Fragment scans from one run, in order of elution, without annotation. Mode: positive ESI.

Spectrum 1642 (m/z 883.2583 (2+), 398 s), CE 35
```text
(277.0741 68)
(459.9386 62)
(541.1318 1000)
(561.0329 42)
(712.2020 352)
(865.8110 101)
```

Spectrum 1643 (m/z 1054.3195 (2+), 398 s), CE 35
```text
(1035.5518 1000)
```

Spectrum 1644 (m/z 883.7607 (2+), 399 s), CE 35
```text
(289.0643 72)
(306.8395 25)
(370.0187 128)
(396.8951 17)
(450.9975 22)
(486.9906 29)
(541.0512 856)
(542.0235 22)
(712.0309 1000)
(738.6591 82)
(752.0629 17)
(795.1229 84)
```

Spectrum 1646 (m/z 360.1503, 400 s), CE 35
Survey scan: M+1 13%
```text
(127.0254 36)
(145.0331 40)
(163.0238 57)
(180.0238 45)
(198.0911 42)
(258.9287 32)
(276.8540 57)
(289.0946 141)
(306.7902 144)
(323.0863 11)
(323.9592 72)
(324.8008 1000)
(342.7337 654)
```

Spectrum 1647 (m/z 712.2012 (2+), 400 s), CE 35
```text
(288.9958 64)
(324.9346 17)
(342.8259 20)
(370.0294 252)
(396.9940 21)
(451.0915 18)
(459.8582 11)
(486.8006 16)
(516.9274 15)
(540.9149 1000)
(541.5695 23)
(558.7661 18)
(576.9296 59)
(738.4414 30)
(739.0587 224)
```

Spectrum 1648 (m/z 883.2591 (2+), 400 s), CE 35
```text
(378.1133 449)
(711.9992 1000)
(819.4304 322)
```

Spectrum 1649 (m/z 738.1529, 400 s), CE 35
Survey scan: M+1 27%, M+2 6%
```text
(257.8861 80)
(275.2651 92)
(276.1813 199)
(294.0871 316)
(305.0897 133)
(305.7859 74)
(308.8476 81)
(324.1000 153)
(336.2887 90)
(340.9940 61)
(395.0121 77)
(396.0749 1000)
(414.0406 197)
(430.1368 115)
(456.0300 441)
(485.5574 296)
(501.0198 538)
(529.9248 130)
(557.5847 415)
(558.2792 91)
(567.2188 71)
(572.8043 151)
(575.0938 520)
(575.9710 550)
(589.8614 113)
(632.2087 137)
(681.0654 175)
(723.1342 862)
```

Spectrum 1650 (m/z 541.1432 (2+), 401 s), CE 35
```text
(162.7733 11)
(258.8292 10)
(276.8729 15)
(279.4503 11)
(280.0557 51)
(288.8860 347)
(306.7941 14)
(324.8898 67)
(360.9607 21)
(369.8615 1000)
(370.6752 31)
(396.9091 45)
(451.1124 34)
(456.7669 16)
(486.8822 31)
(497.9826 15)
(509.5524 11)
(516.1124 13)
(516.9379 48)
(558.9461 43)
(574.8824 12)
(576.3951 26)
(576.9982 172)
(679.4988 10)
(736.3902 123)
(737.0384 93)
(738.3207 84)
(739.0796 765)
```

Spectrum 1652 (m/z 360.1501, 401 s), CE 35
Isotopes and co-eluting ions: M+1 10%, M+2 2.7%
```text
(127.0359 48)
(144.9048 50)
(162.9215 48)
(180.0425 64)
(198.1927 43)
(258.9435 35)
(288.3046 19)
(288.9323 120)
(306.7349 102)
(324.7537 1000)
(342.7518 695)
```

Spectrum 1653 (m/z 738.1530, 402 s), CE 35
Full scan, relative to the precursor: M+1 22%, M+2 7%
```text
(274.9338 55)
(276.0063 131)
(294.0627 256)
(306.0490 44)
(341.9078 103)
(371.1674 30)
(395.1431 193)
(395.9249 1000)
(414.1739 144)
(424.0993 156)
(427.3137 95)
(430.0371 92)
(455.1159 49)
(455.9313 215)
(485.5105 109)
(498.1605 106)
(500.9448 81)
(516.1434 427)
(517.1897 92)
(540.3238 88)
(557.8705 685)
(575.7082 621)
(576.3621 73)
(647.9001 107)
(723.2243 434)
(724.0562 74)
```

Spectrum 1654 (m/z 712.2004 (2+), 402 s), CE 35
```text
(258.8513 10)
(276.0239 12)
(276.9354 21)
(289.1087 63)
(324.5575 28)
(336.9075 10)
(361.0654 10)
(370.0236 204)
(397.0054 40)
(468.2533 18)
(540.9581 1000)
(542.2597 24)
(576.8895 70)
(637.9689 37)
(738.3662 10)
(739.0237 248)
```

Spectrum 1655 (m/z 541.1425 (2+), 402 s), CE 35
```text
(162.8619 16)
(198.8089 15)
(208.0840 15)
(279.6897 52)
(288.9608 337)
(295.0140 11)
(306.9265 13)
(324.5056 29)
(325.1302 33)
(336.8731 13)
(354.9045 15)
(369.8656 1000)
(370.7059 18)
(379.1241 11)
(396.9818 47)
(414.9278 22)
(451.0522 42)
(456.7184 11)
(486.6976 39)
(491.4197 22)
(509.5713 16)
(516.8742 22)
(525.6559 33)
(558.8456 53)
(576.9041 217)
(736.5796 359)
(737.6560 45)
(738.9184 792)
```

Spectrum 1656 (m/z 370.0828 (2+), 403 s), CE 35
```text
(127.0598 21)
(145.0339 71)
(162.9680 36)
(198.9513 10)
(271.0989 15)
(279.9616 185)
(288.9954 1000)
(354.8479 14)
(396.8686 45)
(414.9736 27)
(456.7571 14)
(486.7708 61)
(516.2333 25)
(516.9053 52)
(576.3398 44)
(576.9562 239)
```

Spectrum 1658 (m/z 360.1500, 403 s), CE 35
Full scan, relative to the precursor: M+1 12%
```text
(127.1014 37)
(145.0218 31)
(163.0531 63)
(180.1054 83)
(198.1214 67)
(258.3075 12)
(258.9857 37)
(277.1646 11)
(288.8477 174)
(306.6968 127)
(324.0814 178)
(324.9531 1000)
(342.7950 626)
```

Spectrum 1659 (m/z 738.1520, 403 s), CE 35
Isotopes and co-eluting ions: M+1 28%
```text
(276.2852 63)
(292.2021 63)
(294.1091 261)
(341.1913 117)
(356.2605 141)
(396.0902 241)
(413.8271 282)
(428.8351 119)
(430.2667 172)
(454.1256 145)
(455.2984 105)
(456.0135 1000)
(469.7115 106)
(477.5389 152)
(501.2638 778)
(508.2702 51)
(516.0158 517)
(520.2349 106)
(557.9226 409)
(572.8765 71)
(575.6161 561)
(576.5630 88)
(590.0652 145)
(632.2390 223)
(633.9819 152)
(648.1602 85)
(691.8052 107)
(722.9323 813)
```

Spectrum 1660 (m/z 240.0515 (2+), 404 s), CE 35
```text
(85.1308 204)
(138.8817 113)
(141.0704 142)
(164.1707 219)
(166.0288 711)
(168.1239 815)
(169.1493 399)
(177.2220 385)
(179.1308 188)
(183.2969 272)
(193.2071 203)
(194.1603 137)
(195.0822 295)
(195.9979 339)
(198.7102 747)
(202.0234 309)
(204.0496 1000)
(209.3885 171)
(211.2554 341)
(217.0437 157)
(219.1354 358)
(221.3459 420)
(222.2082 348)
(223.0926 282)
(225.4163 237)
(226.7482 288)
(231.1442 236)
(390.4737 170)
```

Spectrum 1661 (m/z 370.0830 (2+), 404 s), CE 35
```text
(127.1195 28)
(145.0248 60)
(163.0650 27)
(271.0639 15)
(279.9578 233)
(289.0128 1000)
(289.6561 24)
(353.9986 17)
(354.9898 26)
(396.9348 34)
(414.9611 19)
(456.7738 18)
(486.2841 10)
(486.8980 36)
(515.7538 15)
(516.8751 97)
(576.9354 325)
```

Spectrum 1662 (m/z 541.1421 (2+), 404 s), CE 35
```text
(276.9826 19)
(280.0245 59)
(288.4817 83)
(289.1360 152)
(325.0662 25)
(369.9120 924)
(370.7599 22)
(396.9866 51)
(451.1432 33)
(456.0193 24)
(459.9487 18)
(483.8891 19)
(486.6603 40)
(491.2243 81)
(491.8781 31)
(497.6186 20)
(509.5458 54)
(510.3453 17)
(516.9081 51)
(525.6962 35)
(529.5062 16)
(558.9507 15)
(576.9291 163)
(626.4980 19)
(680.0609 61)
(736.5192 1000)
(737.4183 136)
(738.9075 645)
```

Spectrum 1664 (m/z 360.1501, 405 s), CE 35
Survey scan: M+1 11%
```text
(127.0867 41)
(145.0626 34)
(162.9383 38)
(180.0656 50)
(198.0987 33)
(258.7632 35)
(276.1467 18)
(276.9958 23)
(289.1278 104)
(306.2007 24)
(306.8251 102)
(323.2842 28)
(324.1179 82)
(324.7603 1000)
(342.7051 706)
```

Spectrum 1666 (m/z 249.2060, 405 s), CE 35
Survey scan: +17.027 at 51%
```text
(101.0231 54)
(115.1091 266)
(117.0546 139)
(132.9475 18)
(173.0354 1000)
(175.0237 71)
(191.0733 19)
(193.1215 14)
(205.1745 21)
(223.1445 13)
(231.1438 97)
```

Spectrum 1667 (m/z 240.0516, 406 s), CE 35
```text
(134.1311 88)
(155.0950 122)
(156.0668 50)
(158.1385 86)
(164.0207 48)
(166.1702 134)
(167.2017 164)
(168.1277 18)
(170.1030 153)
(174.9369 28)
(175.9477 64)
(177.1448 33)
(182.1011 57)
(193.1455 98)
(193.8942 163)
(195.2241 167)
(196.1818 178)
(197.0199 67)
(197.8248 31)
(199.0585 292)
(202.1202 385)
(204.0009 1000)
(208.2071 42)
(209.9571 275)
(221.2148 105)
(222.1097 281)
(222.8747 221)
(227.9746 72)
```

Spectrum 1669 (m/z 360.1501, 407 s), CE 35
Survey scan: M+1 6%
```text
(145.0570 35)
(162.9781 62)
(180.1321 43)
(180.9255 11)
(198.2313 24)
(288.8388 111)
(307.1449 50)
(315.2878 12)
(323.3431 11)
(324.1361 103)
(324.9098 1000)
(341.2664 22)
(342.3036 109)
(342.9641 486)
```

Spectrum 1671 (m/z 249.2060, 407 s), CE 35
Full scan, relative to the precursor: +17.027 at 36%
```text
(101.0010 84)
(115.0670 344)
(116.9508 126)
(133.0135 11)
(173.0067 1000)
(175.1519 62)
(191.0404 14)
(193.0935 12)
(205.0583 40)
(213.1171 12)
(223.0990 11)
(230.9961 138)
```

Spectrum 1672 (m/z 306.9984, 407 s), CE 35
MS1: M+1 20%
```text
(134.0985 24)
(144.1566 61)
(173.1153 22)
(205.1270 26)
(209.1078 21)
(211.0156 55)
(218.1710 50)
(219.0456 28)
(221.2523 22)
(222.9204 50)
(233.1191 32)
(244.1714 72)
(246.0436 21)
(247.0957 100)
(251.0372 26)
(254.0917 34)
(261.0149 1000)
(266.0388 207)
(270.1331 25)
(274.9122 912)
(276.9028 250)
(278.9168 96)
(280.1575 81)
(284.8877 25)
(288.1075 67)
(289.2284 131)
(291.2087 78)
(297.7541 41)
```

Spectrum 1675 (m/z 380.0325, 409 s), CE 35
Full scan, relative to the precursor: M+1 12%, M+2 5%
```text
(309.9660 48)
(311.1409 220)
(311.9550 1000)
```

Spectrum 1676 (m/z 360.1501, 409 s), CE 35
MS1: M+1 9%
```text
(127.1381 40)
(145.0726 22)
(162.1266 12)
(163.0332 53)
(180.0928 82)
(181.0432 13)
(189.1190 15)
(198.1470 74)
(258.7389 53)
(275.8218 20)
(276.7319 47)
(278.3235 12)
(284.2710 12)
(286.0181 14)
(286.9244 11)
(288.0132 11)
(288.8575 183)
(296.9025 15)
(301.9310 11)
(306.8587 235)
(313.1842 16)
(324.2773 323)
(325.0065 1000)
(340.9464 42)
(342.1624 272)
(343.0146 739)
(344.1986 14)
(345.7561 15)
```

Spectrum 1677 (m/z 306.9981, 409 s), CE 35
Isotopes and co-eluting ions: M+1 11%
```text
(140.0954 20)
(143.1276 33)
(185.0110 27)
(201.0912 37)
(202.0199 18)
(203.0756 17)
(207.0286 23)
(218.0381 38)
(219.0239 26)
(222.8596 25)
(227.2108 21)
(233.2484 30)
(244.0998 41)
(245.0091 16)
(247.1153 82)
(260.8924 1000)
(266.0431 161)
(270.7566 40)
(274.8775 683)
(277.0896 150)
(279.0157 94)
(280.0623 59)
(282.9996 16)
(288.2339 58)
(289.0819 298)
(290.0126 42)
(297.2897 22)
(298.1477 31)
```

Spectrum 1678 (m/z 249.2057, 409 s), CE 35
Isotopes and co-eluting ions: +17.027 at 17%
```text
(101.0460 77)
(115.0029 401)
(117.0574 160)
(133.0606 19)
(134.9440 14)
(173.1287 1000)
(175.0672 78)
(190.9960 11)
(193.0484 12)
(203.0652 18)
(205.0404 38)
(213.0076 16)
(230.9921 150)
(232.2001 11)
```

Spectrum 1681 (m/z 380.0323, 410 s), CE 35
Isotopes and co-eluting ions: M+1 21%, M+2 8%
```text
(310.0713 16)
(311.8973 1000)
```

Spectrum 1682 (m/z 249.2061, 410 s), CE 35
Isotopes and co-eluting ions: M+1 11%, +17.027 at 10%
```text
(101.1153 65)
(117.0469 169)
(133.0424 19)
(135.1076 10)
(173.1824 1000)
(175.0330 88)
(191.0052 21)
(193.1151 19)
(202.9872 13)
(205.1144 32)
(213.1374 11)
(221.1423 16)
(231.0446 142)
```

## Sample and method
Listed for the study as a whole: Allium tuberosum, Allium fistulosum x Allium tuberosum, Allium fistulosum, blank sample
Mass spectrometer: LTQ-FT (Thermo Fisher Scientific)
Sample: organism: Allium fistulosum; tissue: leaf; cultivar: Nissatonegi
Data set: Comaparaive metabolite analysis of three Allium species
